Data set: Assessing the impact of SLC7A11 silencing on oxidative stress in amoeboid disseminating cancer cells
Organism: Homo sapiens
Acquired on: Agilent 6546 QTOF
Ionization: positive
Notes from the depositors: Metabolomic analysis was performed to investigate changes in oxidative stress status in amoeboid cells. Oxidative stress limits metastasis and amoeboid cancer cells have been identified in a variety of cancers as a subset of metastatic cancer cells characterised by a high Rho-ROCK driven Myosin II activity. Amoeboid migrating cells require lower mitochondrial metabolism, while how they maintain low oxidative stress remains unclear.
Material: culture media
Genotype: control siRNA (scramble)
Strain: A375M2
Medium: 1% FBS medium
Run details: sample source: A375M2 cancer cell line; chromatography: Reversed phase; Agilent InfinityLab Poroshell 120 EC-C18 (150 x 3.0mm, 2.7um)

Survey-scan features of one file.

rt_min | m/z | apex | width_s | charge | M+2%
8.22 | 259.106 | 2.8e5 | 8 | 1 | 2
8.25 | 433.136 | 3.3e5 | 6 | 1 | 6
8.25 | 455.117 | 6.7e4 | 7 | 1 | 5
8.25 | 304.094 | 5.4e4 | 6 | 1 | 6
8.30 | 158.959 | 7.0e4 | 42 | - | -
8.34 | 232.152 | 5.3e5 | 13 | 1 | 2
8.34 | 214.916 | 1.6e5 | 42 | - | -
8.34 | 173.079 | 8.2e4 | 13 | 1 | 3
8.39 | 176.970 | 5.4e4 | 41 | - | -
8.40 | 261.129 | 9.2e4 | 7 | 1 | -
8.40 | 118.920 | 8.2e4 | 41 | - | -
8.42 | 196.906 | 1.3e5 | 42 | 1 | -
8.42 | 327.152 | 7.0e4 | 7 | 1 | -
8.44 | 100.111 | 5.3e4 | 10 | 1 | -
8.49 | 295.092 | 1.1e6 | 7 | 1 | 2
8.49 | 442.144 | 2.9e5 | 6 | 1 | 4
8.49 | 464.125 | 2.5e5 | 7 | 1 | 4
8.49 | 176.055 | 1.1e5 | 7 | - | -
8.49 | 120.043 | 6.6e4 | 7 | 1 | -
8.49 | 883.279 | 5.9e4 | 5 | 1 | 16
8.49 | 148.049 | 5.3e4 | 7 | - | -
8.49 | 656.053 | 3.9e4 | 7 | 1 | -
8.50 | 277.077 | 5.4e4 | 33 | 1 | -
8.50 | 209.127 | 4.0e4 | 6 | 1 | -
8.60 | 236.898 | 4.1e4 | 41 | 1 | -
8.64 | 295.127 | 4.1e5 | 4 | 1 | 3
8.64 | 152.069 | 1.1e5 | 4 | 1 | -
8.64 | 134.059 | 4.4e4 | 4 | 1 | -
8.65 | 184.074 | 5.6e4 | 4 | - | -
8.65 | 202.084 | 4.2e4 | 4 | - | -
8.74 | 242.032 | 3.2e5 | 10 | 1 | 2
8.74 | 226.054 | 1.3e5 | 9 | 1 | 16
8.74 | 124.990 | 1.3e5 | 8 | 1 | -
8.74 | 393.971 | 8.7e4 | 5 | 1 | 3
8.74 | 399.104 | 8.6e4 | 8 | - | -
8.74 | 112.038 | 6.0e4 | 9 | - | -
8.74 | 284.008 | 4.5e4 | 6 | - | -
8.75 | 180.062 | 5.9e6 | 8 | 1 | 1
8.75 | 371.989 | 2.4e5 | 9 | 1 | 3
8.75 | 196.026 | 1.8e5 | 7 | 1 | 1
8.75 | 177.053 | 1.5e5 | 7 | 2 | -
8.75 | 356.012 | 5.1e4 | 8 | 1 | 23
8.75 | 353.979 | 4.2e4 | 9 | 1 | -
8.77 | 305.155 | 7.5e4 | 6 | 1 | -
8.79 | 126.054 | 2.5e6 | 10 | 1 | 1
8.79 | 113.022 | 1.3e6 | 11 | 1 | 1
8.79 | 408.167 | 4.6e5 | 5 | - | -
8.80 | 158.080 | 4.7e5 | 7 | - | -
8.82 | 188.069 | 5.9e6 | 7 | 1 | 1
8.82 | 205.095 | 1.3e6 | 7 | 1 | 1
8.82 | 143.072 | 6.4e5 | 7 | - | -
8.82 | 115.053 | 4.2e5 | 7 | 1 | -
8.82 | 400.114 | 1.0e5 | 7 | 1 | 5
8.82 | 227.077 | 7.3e4 | 7 | 1 | -
8.82 | 116.048 | 5.7e4 | 7 | - | -
8.82 | 189.081 | 4.9e4 | 9 | - | -
8.84 | 146.059 | 1.7e6 | 7 | 1 | 1
8.84 | 118.064 | 1.1e6 | 7 | 1 | -
8.84 | 144.079 | 1.1e6 | 7 | 1 | -
8.84 | 132.080 | 6.3e5 | 7 | 1 | 1
8.84 | 159.090 | 6.2e5 | 7 | 1 | 1
8.84 | 117.056 | 4.2e5 | 7 | - | -
8.84 | 170.059 | 3.9e5 | 7 | 1 | 1
8.84 | 142.064 | 3.3e5 | 7 | - | -
8.84 | 130.064 | 2.5e5 | 7 | 1 | 2
8.84 | 409.183 | 1.0e5 | 7 | 1 | 4
8.84 | 117.068 | 9.2e4 | 7 | - | -
8.84 | 160.074 | 7.4e4 | 7 | 1 | -
8.84 | 141.056 | 4.5e4 | 8 | - | -
8.85 | 419.005 | 4.0e4 | 8 | 1 | -
8.89 | 406.169 | 1.6e5 | 7 | 1 | -
8.97 | 197.127 | 1.2e7 | 8 | 1 | 1
8.97 | 243.132 | 8.9e5 | 8 | 1 | 2
8.97 | 287.095 | 3.0e5 | 6 | 1 | 2
8.97 | 457.041 | 9.2e4 | 7 | 1 | 5
8.97 | 169.132 | 7.7e4 | 7 | 1 | -
8.97 | 215.137 | 7.6e4 | 7 | 1 | -
8.97 | 143.080 | 7.0e4 | 8 | - | -
8.97 | 155.116 | 6.5e4 | 9 | 1 | -
8.97 | 281.079 | 5.2e4 | 8 | 1 | -
8.97 | 523.203 | 4.1e4 | 6 | 1 | -
8.99 | 265.113 | 2.3e5 | 8 | 1 | 3
9.04 | 118.919 | 6.6e4 | 14 | - | -
9.07 | 349.180 | 9.1e4 | 6 | 1 | 4
9.09 | 127.038 | 5.4e4 | 6 | 1 | -
9.12 | 144.064 | 1.3e5 | 8 | 1 | -
9.12 | 379.955 | 7.2e4 | 7 | 1 | -
9.14 | 126.054 | 2.5e6 | 8 | 1 | 1
9.14 | 166.046 | 7.9e5 | 8 | 1 | 2
9.14 | 188.028 | 4.0e5 | 7 | 1 | 1
9.14 | 325.068 | 4.0e5 | 6 | 1 | 3
9.14 | 138.021 | 2.0e5 | 8 | 1 | -
9.14 | 309.091 | 1.6e5 | 6 | 1 | 19
9.14 | 221.112 | 1.3e5 | 6 | 1 | 16
9.14 | 357.973 | 1.2e5 | 7 | 1 | 4
9.14 | 182.011 | 7.7e4 | 8 | 1 | -
9.14 | 237.089 | 6.2e4 | 6 | 1 | -
9.14 | 353.067 | 6.1e4 | 6 | 1 | -
9.14 | 220.933 | 6.0e4 | 9 | - | -
9.21 | 249.155 | 6.3e4 | 9 | 1 | -
9.24 | 345.103 | 5.2e4 | 8 | 1 | -
9.26 | 180.062 | 1.4e5 | 8 | 1 | -
9.27 | 261.121 | 1.7e6 | 8 | 1 | 2
9.27 | 307.126 | 8.8e5 | 9 | 1 | 2
9.27 | 135.067 | 4.7e5 | 8 | 1 | -
9.27 | 329.108 | 3.0e5 | 7 | 1 | 3
9.27 | 165.053 | 1.8e5 | 8 | - | -
9.27 | 107.048 | 1.1e5 | 8 | - | -
9.27 | 123.043 | 1.1e5 | 9 | 1 | -
9.27 | 134.059 | 5.7e4 | 9 | - | -
9.27 | 119.048 | 5.4e4 | 8 | 1 | -
9.27 | 521.036 | 5.0e4 | 9 | 1 | 5
9.29 | 311.155 | 7.2e4 | 4 | 1 | 5
9.31 | 408.167 | 8.0e4 | 8 | 1 | 7
9.34 | 393.206 | 1.1e5 | 6 | 1 | 5
9.36 | 166.046 | 4.1e5 | 7 | 1 | 3
9.36 | 188.028 | 1.9e5 | 6 | 1 | -
9.36 | 138.021 | 1.2e5 | 6 | 1 | -
9.36 | 325.068 | 9.8e4 | 4 | 1 | 2
9.36 | 357.973 | 6.7e4 | 6 | 1 | -
9.36 | 144.064 | 6.6e4 | 7 | - | -
9.36 | 182.011 | 4.7e4 | 6 | - | -
9.36 | 221.111 | 4.3e4 | 5 | 1 | 17
9.36 | 379.954 | 4.2e4 | 6 | 1 | -
9.36 | 309.091 | 3.9e4 | 4 | 1 | 20
9.44 | 246.168 | 2.6e5 | 5 | 1 | 2
9.44 | 187.095 | 4.0e4 | 6 | 1 | -
9.46 | 377.142 | 2.5e5 | 5 | 1 | 4
9.46 | 399.124 | 1.2e5 | 5 | 1 | 6
9.46 | 635.226 | 3.7e4 | 8 | 1 | 9
9.47 | 329.108 | 1.6e6 | 8 | 1 | 3
9.47 | 165.053 | 1.2e5 | 9 | - | -
9.49 | 311.155 | 4.4e4 | 5 | - | -
9.49 | 119.048 | 4.1e4 | 9 | 1 | -
9.51 | 261.121 | 2.0e6 | 9 | 1 | 2
9.51 | 307.126 | 6.8e5 | 8 | 1 | 3
9.51 | 135.067 | 5.9e5 | 9 | 1 | -
9.51 | 107.048 | 1.3e5 | 9 | - | -
9.51 | 134.059 | 5.9e4 | 9 | - | -
9.51 | 521.035 | 5.1e4 | 10 | 1 | 5
9.52 | 123.043 | 8.3e4 | 9 | 1 | -
9.52 | 351.090 | 6.9e4 | 9 | 1 | 5
9.52 | 372.119 | 4.7e4 | 6 | 1 | -
9.56 | 197.127 | 9.3e6 | 8 | 1 | 1
9.56 | 265.114 | 1.1e6 | 8 | 1 | 2
9.56 | 243.132 | 3.4e5 | 8 | 1 | 2
9.56 | 437.232 | 1.1e5 | 5 | 1 | 6
9.56 | 155.116 | 5.8e4 | 8 | 1 | -
9.56 | 143.080 | 4.4e4 | 8 | - | -
9.57 | 287.095 | 3.3e5 | 6 | 1 | 2
9.57 | 457.041 | 5.6e4 | 7 | 1 | 5
9.57 | 169.132 | 5.4e4 | 8 | 1 | -
9.59 | 319.067 | 5.9e4 | 6 | 1 | -
9.61 | 181.096 | 1.2e6 | 7 | 1 | 1
9.61 | 229.099 | 8.8e5 | 7 | 1 | 5
9.61 | 275.104 | 4.0e5 | 7 | 1 | 6
9.61 | 133.030 | 9.8e4 | 7 | 1 | 5
9.61 | 297.085 | 8.8e4 | 7 | 1 | 5
9.61 | 227.100 | 3.9e4 | 7 | 1 | -
9.62 | 362.238 | 1.2e5 | 6 | 1 | 3
9.62 | 311.155 | 5.2e4 | 5 | 1 | -
9.64 | 240.121 | 6.5e4 | 5 | 1 | -
9.67 | 118.919 | 7.5e4 | 32 | - | -
9.74 | 491.122 | 4.7e4 | 10 | 1 | 12
9.76 | 246.168 | 1.4e5 | 5 | 1 | -
9.76 | 481.258 | 9.8e4 | 5 | 1 | -
9.76 | 174.184 | 4.9e4 | 5 | 1 | -
9.81 | 299.065 | 6.1e4 | 5 | 1 | 7
9.84 | 335.103 | 7.7e4 | 8 | 1 | 6
9.86 | 176.970 | 5.0e4 | 32 | - | -
9.86 | 236.898 | 3.8e4 | 25 | - | -
9.87 | 196.906 | 1.1e5 | 57 | 1 | -
9.94 | 525.284 | 7.8e4 | 6 | 1 | 7
9.96 | 491.122 | 1.0e5 | 10 | 1 | 10
9.97 | 175.033 | 7.1e4 | 11 | 1 | -
10.02 | 481.208 | 3.2e5 | 6 | 1 | 8
10.02 | 503.189 | 6.0e4 | 6 | 1 | 8
10.02 | 160.041 | 5.0e4 | 6 | 1 | -
10.04 | 181.096 | 1.3e6 | 7 | 1 | 1
10.04 | 229.099 | 1.0e6 | 7 | 1 | 5
10.04 | 297.086 | 9.3e5 | 6 | 1 | 6
10.04 | 275.104 | 2.9e5 | 7 | 1 | 7
10.04 | 133.031 | 7.0e4 | 7 | 1 | 5
10.04 | 105.032 | 5.5e4 | 8 | 1 | -
10.06 | 319.067 | 9.9e4 | 8 | 1 | -
10.09 | 569.310 | 7.2e4 | 5 | 1 | 7
10.11 | 475.322 | 7.6e4 | 5 | 1 | -
10.12 | 557.247 | 3.9e4 | 5 | 1 | -
10.14 | 211.143 | 1.5e7 | 8 | 1 | 1
10.14 | 257.148 | 2.1e6 | 6 | 1 | 2
10.14 | 143.080 | 1.2e6 | 6 | 1 | 1
10.14 | 301.111 | 4.8e5 | 5 | 1 | 2
10.14 | 155.080 | 3.8e5 | 6 | - | -
10.14 | 279.129 | 3.0e5 | 6 | 1 | -
10.14 | 101.070 | 1.5e5 | 6 | 1 | -
10.14 | 115.085 | 1.3e5 | 6 | 1 | -
10.14 | 229.153 | 1.1e5 | 6 | 1 | -
10.14 | 471.057 | 1.0e5 | 6 | 1 | -
10.14 | 551.234 | 9.7e4 | 5 | 1 | -
10.14 | 183.148 | 6.1e4 | 6 | 1 | -
10.14 | 112.111 | 5.8e4 | 8 | - | -
10.14 | 295.094 | 5.7e4 | 7 | 1 | -
10.14 | 579.233 | 5.1e4 | 5 | 1 | -
10.14 | 113.070 | 5.0e4 | 6 | - | -
10.14 | 835.369 | 4.7e4 | 5 | 1 | 16
10.14 | 727.197 | 4.0e4 | 5 | 1 | -
10.14 | 879.351 | 3.9e4 | 6 | 2 | -
10.14 | 169.132 | 3.9e4 | 6 | 1 | -
10.16 | 318.140 | 9.3e4 | 6 | 1 | -
10.21 | 575.125 | 1.2e6 | 8 | 1 | 15
10.21 | 160.041 | 2.6e5 | 6 | 1 | 5
10.21 | 335.103 | 2.3e5 | 8 | 1 | 6
10.21 | 597.107 | 1.9e5 | 9 | 1 | 20
10.21 | 241.029 | 1.3e5 | 6 | 1 | 9
10.21 | 416.091 | 1.1e5 | 8 | 1 | 10
10.21 | 114.036 | 1.0e5 | 6 | 1 | 6
10.21 | 217.062 | 6.5e4 | 6 | 1 | 6
10.21 | 761.187 | 5.3e4 | 7 | 1 | 26
10.21 | 120.010 | 5.0e4 | 7 | - | -
10.21 | 203.080 | 4.8e4 | 6 | 1 | -
10.21 | 122.026 | 4.7e4 | 6 | - | -
10.21 | 151.982 | 3.9e4 | 6 | - | -
10.21 | 491.122 | 3.8e4 | 10 | - | -
10.24 | 202.082 | 8.4e4 | 5 | - | -
10.24 | 390.156 | 6.5e4 | 5 | 1 | -
10.24 | 613.335 | 6.4e4 | 6 | 1 | -
10.26 | 180.100 | 8.4e4 | 5 | 1 | -
10.29 | 211.143 | 1.4e7 | 6 | 1 | 1
10.29 | 257.147 | 1.7e6 | 6 | 1 | 2
10.29 | 169.096 | 1.6e6 | 6 | 1 | 1
10.29 | 155.080 | 1.0e6 | 6 | 1 | 1
10.29 | 126.054 | 9.9e5 | 6 | 1 | 1
10.29 | 279.129 | 2.3e5 | 6 | 1 | 4
10.29 | 301.111 | 2.0e5 | 5 | 1 | -
10.29 | 127.085 | 1.2e5 | 6 | 1 | -
10.29 | 229.153 | 1.1e5 | 6 | 1 | -
10.29 | 113.070 | 1.1e5 | 6 | 1 | -
10.29 | 471.056 | 9.0e4 | 6 | 1 | 6
10.29 | 112.111 | 6.1e4 | 6 | 1 | -
10.29 | 295.094 | 4.7e4 | 6 | - | -
10.29 | 158.116 | 4.6e4 | 6 | 1 | -
10.29 | 551.234 | 4.4e4 | 5 | 1 | -
10.29 | 183.147 | 4.1e4 | 6 | - | -
10.32 | 368.118 | 9.2e4 | 7 | 1 | -
10.36 | 481.207 | 9.7e4 | 6 | 1 | 9
10.37 | 346.137 | 8.2e4 | 9 | 1 | 4
10.37 | 158.959 | 7.1e4 | 26 | - | -
10.37 | 657.361 | 6.6e4 | 5 | 1 | 8
10.37 | 176.970 | 5.3e4 | 25 | - | -
10.37 | 390.879 | 4.8e4 | 93 | - | -
10.37 | 130.064 | 4.3e4 | 9 | 1 | -
10.39 | 475.322 | 3.1e5 | 6 | 1 | 5
10.41 | 214.916 | 1.5e5 | 36 | - | -
10.44 | 588.404 | 5.8e4 | 5 | 1 | 9
10.49 | 701.387 | 4.3e4 | 5 | 1 | 12
10.52 | 120.054 | 1.3e5 | 8 | 1 | -
10.56 | 321.059 | 5.0e4 | 11 | 1 | -
10.57 | 366.959 | 4.0e4 | 15 | - | -
10.59 | 175.033 | 9.5e4 | 13 | 1 | -
10.67 | 816.229 | 6.0e4 | 6 | - | -
10.67 | 816.430 | 5.5e4 | 5 | - | -
10.67 | 816.028 | 5.2e4 | 6 | 1 | -
10.67 | 1020.034 | 4.2e4 | 6 | 2 | -
10.67 | 1019.783 | 4.1e4 | 6 | 2 | -
10.67 | 816.630 | 3.8e4 | 5 | - | -
10.72 | 372.119 | 4.5e5 | 14 | 1 | 6
10.72 | 348.113 | 5.6e4 | 7 | 1 | -
10.76 | 355.061 | 1.8e6 | 9 | 1 | 5
10.76 | 257.147 | 9.2e5 | 7 | 1 | 2
10.76 | 273.088 | 1.1e5 | 11 | - | -
10.76 | 377.042 | 8.7e4 | 11 | 1 | -
10.76 | 261.019 | 8.5e4 | 9 | 1 | 4
10.76 | 113.070 | 8.0e4 | 7 | 1 | -
10.76 | 274.095 | 6.0e4 | 11 | 1 | -
10.76 | 229.153 | 4.9e4 | 7 | 1 | -
10.77 | 211.142 | 1.1e7 | 7 | 1 | 1
10.77 | 169.096 | 1.3e6 | 7 | 1 | 1
10.77 | 155.080 | 8.2e5 | 7 | 1 | 1
10.77 | 126.054 | 7.7e5 | 7 | 1 | 1
10.77 | 127.085 | 9.0e4 | 7 | 1 | -
10.77 | 471.056 | 4.9e4 | 7 | 1 | -
10.79 | 279.129 | 7.7e5 | 9 | 1 | 2
10.79 | 318.139 | 5.3e4 | 6 | 1 | -
10.79 | 230.046 | 5.2e4 | 13 | 1 | -
10.82 | 393.007 | 4.1e4 | 12 | 1 | -
10.84 | 197.007 | 6.8e4 | 12 | 2 | -
10.86 | 394.101 | 5.3e5 | 5 | 1 | 5
10.86 | 326.114 | 1.6e5 | 14 | 1 | 6
10.86 | 260.183 | 4.4e4 | 5 | - | -
10.87 | 537.146 | 5.7e4 | 6 | 1 | -
10.89 | 515.165 | 1.4e5 | 6 | 1 | 9
10.96 | 211.142 | 8.3e6 | 6 | 1 | 1
10.96 | 279.129 | 7.1e5 | 7 | 1 | -
10.96 | 143.080 | 6.5e5 | 6 | 1 | -
10.96 | 257.147 | 3.6e5 | 7 | 1 | -
10.96 | 126.054 | 2.4e5 | 8 | 1 | -
10.96 | 155.080 | 2.0e5 | 6 | 1 | -
10.96 | 301.110 | 1.1e5 | 5 | 1 | -
10.96 | 101.070 | 8.9e4 | 7 | - | -
10.96 | 115.085 | 6.8e4 | 6 | 1 | -
11.04 | 515.164 | 1.2e5 | 6 | 1 | -
11.22 | 309.123 | 4.0e6 | 11 | 1 | 5
11.22 | 353.112 | 9.6e5 | 11 | 1 | 6
11.22 | 160.041 | 4.7e5 | 11 | 1 | 4
11.22 | 335.102 | 4.1e5 | 11 | 1 | 5
11.22 | 375.094 | 3.7e5 | 10 | 1 | 5
11.22 | 177.100 | 3.0e5 | 11 | 1 | -
11.22 | 253.128 | 2.8e5 | 11 | 1 | 2
11.22 | 263.118 | 2.3e5 | 11 | 1 | 7
11.22 | 683.210 | 1.5e5 | 9 | 1 | 14
11.22 | 114.036 | 1.4e5 | 11 | 1 | 5
11.22 | 217.061 | 1.2e5 | 12 | 1 | -
11.22 | 727.198 | 7.9e4 | 10 | 1 | 17
11.22 | 617.239 | 5.4e4 | 10 | 1 | 16
11.22 | 191.082 | 5.0e4 | 11 | - | -
11.22 | 164.051 | 4.9e4 | 11 | 1 | -
11.22 | 331.143 | 4.8e4 | 11 | - | -
11.22 | 705.217 | 4.8e4 | 5 | 1 | 21
11.22 | 176.052 | 4.4e4 | 11 | - | -
11.22 | 189.067 | 4.2e4 | 13 | - | -
11.22 | 661.227 | 3.8e4 | 5 | 1 | -
11.24 | 128.051 | 4.8e5 | 11 | 1 | 5
11.24 | 332.108 | 2.4e5 | 11 | - | -
11.24 | 100.038 | 9.1e4 | 11 | 1 | 17
11.24 | 175.059 | 6.9e4 | 11 | 1 | -
11.24 | 347.078 | 5.8e4 | 11 | - | -
11.24 | 113.028 | 5.3e4 | 11 | - | -
11.24 | 275.135 | 4.3e4 | 11 | - | -
11.29 | 331.105 | 1.3e6 | 11 | - | -
11.29 | 174.056 | 8.7e5 | 11 | - | -
11.29 | 639.220 | 2.1e5 | 9 | 1 | 17
11.29 | 136.074 | 1.2e5 | 11 | - | -
11.29 | 333.102 | 7.2e4 | 11 | 1 | -
11.29 | 116.069 | 3.9e4 | 11 | - | -
11.36 | 188.068 | 2.5e5 | 4 | - | -
11.36 | 284.136 | 1.2e5 | 4 | 1 | -
11.36 | 330.140 | 9.7e4 | 4 | - | -
11.36 | 352.122 | 8.0e4 | 4 | - | -
11.36 | 146.059 | 5.8e4 | 4 | - | -
11.36 | 132.079 | 5.5e4 | 4 | - | -
11.36 | 118.063 | 4.6e4 | 4 | - | -
11.36 | 158.082 | 3.8e4 | 4 | - | -
11.57 | 118.063 | 6.8e4 | 6 | - | -
11.59 | 245.125 | 8.5e5 | 6 | 1 | 2
11.59 | 119.071 | 1.8e5 | 6 | 1 | -
11.59 | 188.068 | 7.1e4 | 5 | 1 | -
11.59 | 284.136 | 6.4e4 | 6 | 1 | -
11.59 | 291.130 | 6.2e4 | 6 | 1 | -
12.07 | 245.125 | 3.4e6 | 6 | 1 | 2
12.07 | 119.071 | 8.5e5 | 6 | 1 | -
12.07 | 313.111 | 3.6e5 | 6 | 1 | 2
12.07 | 118.063 | 2.4e5 | 6 | - | -
12.07 | 291.129 | 1.9e5 | 7 | 1 | -
12.07 | 130.063 | 6.3e4 | 6 | - | -
12.07 | 103.052 | 6.0e4 | 7 | - | -
12.07 | 126.053 | 5.3e4 | 6 | - | -
12.07 | 104.048 | 4.9e4 | 6 | - | -
12.07 | 146.094 | 4.3e4 | 6 | - | -
12.89 | 385.140 | 5.5e4 | 6 | 1 | -
12.92 | 1222.602 | 5.1e4 | 8 | - | -
12.94 | 1222.178 | 7.3e4 | 6 | 1 | -
12.94 | 1222.321 | 7.0e4 | 7 | - | -
12.94 | 1069.530 | 6.3e4 | 6 | - | -
12.94 | 1222.463 | 6.0e4 | 7 | - | -
12.94 | 1222.034 | 5.9e4 | 6 | 1 | -
12.94 | 1069.657 | 5.2e4 | 7 | - | -
12.94 | 1222.610 | 4.7e4 | 7 | - | -
12.94 | 1069.406 | 4.3e4 | 7 | 2 | -
12.94 | 1221.889 | 3.8e4 | 7 | 1 | -
12.94 | 1222.748 | 3.8e4 | 7 | - | -
12.96 | 581.163 | 1.9e5 | 10 | 1 | 15
12.96 | 603.144 | 5.9e4 | 11 | 1 | 21
13.52 | 328.157 | 9.3e4 | 5 | 1 | -
13.59 | 357.083 | 4.4e6 | 6 | 1 | 5
13.59 | 691.176 | 1.9e6 | 6 | 1 | 17
13.59 | 160.040 | 8.2e5 | 6 | 1 | 4
13.59 | 176.067 | 6.4e5 | 6 | 1 | -
13.59 | 198.049 | 5.2e5 | 7 | 1 | 1
13.59 | 182.021 | 3.2e5 | 6 | 1 | 5
13.59 | 114.035 | 2.5e5 | 7 | 1 | 6
13.59 | 329.087 | 1.4e5 | 7 | 1 | 6
13.59 | 313.093 | 1.3e5 | 7 | 1 | 7
13.59 | 713.156 | 1.1e5 | 6 | 1 | 19
13.59 | 335.100 | 1.1e5 | 7 | 1 | 7
13.59 | 189.066 | 1.0e5 | 6 | 1 | 6
13.59 | 285.098 | 1.0e5 | 7 | 1 | 4
13.59 | 373.055 | 9.8e4 | 7 | 1 | 13
13.59 | 379.063 | 7.3e4 | 6 | 1 | 8
13.59 | 1047.249 | 7.3e4 | 5 | 1 | 36
13.59 | 521.120 | 6.1e4 | 5 | 2 | -
13.59 | 307.105 | 5.4e4 | 7 | 1 | -
13.59 | 441.603 | 4.1e4 | 5 | 2 | -
13.59 | 883.100 | 3.9e4 | 6 | 1 | 24
13.61 | 354.073 | 5.4e4 | 6 | 2 | -
14.09 | 687.204 | 1.2e5 | 8 | 1 | 17
14.51 | 648.218 | 6.7e4 | 6 | 1 | -
14.71 | 406.197 | 8.7e4 | 5 | 1 | -
14.83 | 214.915 | 4.4e4 | 184 | - | -
14.91 | 257.132 | 7.7e4 | 7 | 1 | -
14.93 | 355.363 | 2.8e5 | 8 | 1 | 4
